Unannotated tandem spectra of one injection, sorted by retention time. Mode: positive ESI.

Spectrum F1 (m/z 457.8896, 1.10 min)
strong (>30%): 384.1065 438.0898 439.0818 440.0890 441.0814
medium (5-30%): 382.0587 385.0930 420.0808 421.1045 423.1098

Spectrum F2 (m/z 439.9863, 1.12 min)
strong (>30%): 420.0782 422.0670 423.0596
medium (5-30%): 312.0245 366.0609 375.1310 379.1045 395.0621 397.0866 421.0765

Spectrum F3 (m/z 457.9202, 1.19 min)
strong (>30%): 423.1364 438.0829 439.0832 440.0912 441.1038
medium (5-30%): 384.0737 385.1235 420.0440 421.0475 422.1624

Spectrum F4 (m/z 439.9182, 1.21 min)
strong (>30%): 420.0960 422.0977
medium (5-30%): 312.0604 366.0639 375.1510 379.1021 397.1362 404.0864 421.0930 423.0392

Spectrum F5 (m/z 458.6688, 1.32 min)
strong (>30%): 423.1044 440.0858 441.0774
medium (5-30%): 384.0625 385.1071 421.0918 422.1320 424.1363 439.0931 442.0915

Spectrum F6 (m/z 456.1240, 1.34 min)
strong (>30%): 421.0703 438.0591 439.0997
medium (5-30%): 382.0512 384.0638 404.0931 420.0842 422.0680 437.0956 440.1037

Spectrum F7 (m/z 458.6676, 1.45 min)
strong (>30%): 423.1034 440.1082 441.1090
medium (5-30%): 384.0754 385.0474 404.0770 421.0979 422.0802 439.1126 442.0688

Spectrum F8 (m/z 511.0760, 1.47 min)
strong (>30%): 492.0693 493.0450
medium (5-30%): 474.0508 475.0756 476.0371 491.1165 494.0171 495.0364
weak (<5%): 437.0894 473.0707

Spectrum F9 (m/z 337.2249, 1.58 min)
strong (>30%): 189.0321 205.0907 267.0493
medium (5-30%): 143.0656 206.0848 221.0704 231.0495 249.0601 250.0912 268.0876

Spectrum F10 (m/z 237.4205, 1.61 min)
strong (>30%): 173.1069 195.0165 206.0377 207.0998 218.0189 219.1130
medium (5-30%): 135.1263 165.0171 177.0261 192.0483

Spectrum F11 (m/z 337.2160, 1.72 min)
strong (>30%): 189.0468 205.0639 249.0727 267.0353
medium (5-30%): 143.0796 190.0103 206.0977 221.0654 231.0653 250.0501

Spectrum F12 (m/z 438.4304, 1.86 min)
strong (>30%): 375.9932 393.9934 421.0586
medium (5-30%): 393.1122 393.3411 394.3997 394.9907 403.0637 420.0316 422.0560

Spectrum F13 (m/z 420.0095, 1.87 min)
strong (>30%): 340.0319 366.0336 383.0350 384.0292
medium (5-30%): 253.9891 341.0208 367.0637 385.0096 400.9984 403.0417

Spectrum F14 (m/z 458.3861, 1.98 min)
strong (>30%): 440.0760 441.0743
medium (5-30%): 384.1200 404.1024 422.1004 423.1111 424.0613 442.0825
weak (<5%): 405.1173 439.0567

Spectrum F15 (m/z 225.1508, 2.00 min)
strong (>30%): 149.0808 161.9589 179.1715 180.1932 207.0354 214.0845
medium (5-30%): 189.0218 204.8968 206.0779 211.9906

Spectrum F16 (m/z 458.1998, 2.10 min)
strong (>30%): 438.1267 440.0867 441.0749
medium (5-30%): 422.0893 423.1263 439.1213
weak (<5%): 382.0950 383.0323 384.1091 421.0986

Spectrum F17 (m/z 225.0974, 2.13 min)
strong (>30%): 107.0843 165.0051 181.9283 186.9280 205.1212 207.0171 208.0396
medium (5-30%): 109.1006 179.9280 206.0851

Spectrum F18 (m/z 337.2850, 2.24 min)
strong (>30%): 189.0688 205.0868 249.0865 267.0389
medium (5-30%): 143.0613 206.1233 221.0605 231.0273 268.0789 319.0985

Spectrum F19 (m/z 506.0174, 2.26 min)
strong (>30%): 304.0503 306.0356 369.1251 441.1122 443.1155 459.0763 461.0124
medium (5-30%): 444.0475 488.0200 488.9526

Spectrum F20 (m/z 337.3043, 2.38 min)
strong (>30%): 189.0244 205.0555 267.0473
medium (5-30%): 115.1114 143.0642 206.1164 221.0359 231.0304 249.0810 268.0569

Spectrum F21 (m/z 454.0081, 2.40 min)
strong (>30%): 238.1017 322.0282 380.0512 389.0811 390.0549 391.0747 435.0392 436.1164 437.0626 438.0457

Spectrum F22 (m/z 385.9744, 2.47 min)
strong (>30%): 256.0146 276.0447 293.9910 310.0332 312.0739 324.0721 366.0614 367.0671 368.0082 369.0462

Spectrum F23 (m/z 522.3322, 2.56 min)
strong (>30%): 313.0311 385.0926 387.0819 441.1347 459.0652 461.1059 504.0563
medium (5-30%): 460.1305 505.0233 505.9962

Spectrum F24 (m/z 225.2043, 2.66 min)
strong (>30%): 188.9590 205.1168 206.0289 207.0865 208.0548
medium (5-30%): 121.1467 165.0677 190.0505 192.0526 201.9249

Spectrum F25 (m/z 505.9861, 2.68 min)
strong (>30%): 443.0854 488.0475
medium (5-30%): 268.2245 369.1179 375.9602 376.9646 432.9251 444.1902 487.0203 488.9065

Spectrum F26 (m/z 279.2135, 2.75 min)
strong (>30%): 149.0203 201.1564 205.0808 219.0225 234.0565 260.0623 261.0326 262.0143
medium (5-30%): 207.0468 243.1896

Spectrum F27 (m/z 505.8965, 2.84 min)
strong (>30%): 486.0884 488.1208 489.0968
medium (5-30%): 304.1060 369.0044 387.0379 423.0867 470.0773 471.0965 487.1076

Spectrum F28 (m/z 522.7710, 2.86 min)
strong (>30%): 387.0698 486.0595 504.0878 505.0479 506.0150
medium (5-30%): 333.0535 461.0803 487.0976 488.0338 504.6539

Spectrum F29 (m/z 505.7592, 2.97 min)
strong (>30%): 486.0308 488.1017
medium (5-30%): 304.0431 369.1115 423.1186 441.1054 470.0868 471.1492 487.0754 489.0719

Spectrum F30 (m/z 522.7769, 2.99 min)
strong (>30%): 387.0833 486.0713 504.0132 506.0626
medium (5-30%): 369.0980 461.1088 487.0536 488.0913 504.5025 505.0216

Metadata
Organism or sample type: Fungi
MS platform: amaZon X
Preparation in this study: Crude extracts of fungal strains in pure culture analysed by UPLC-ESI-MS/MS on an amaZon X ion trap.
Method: UPLC-ESI-MS/MS, amaZon X
Material: crude extract of pure fungal culture
Setting: root endosphere isolate
Title: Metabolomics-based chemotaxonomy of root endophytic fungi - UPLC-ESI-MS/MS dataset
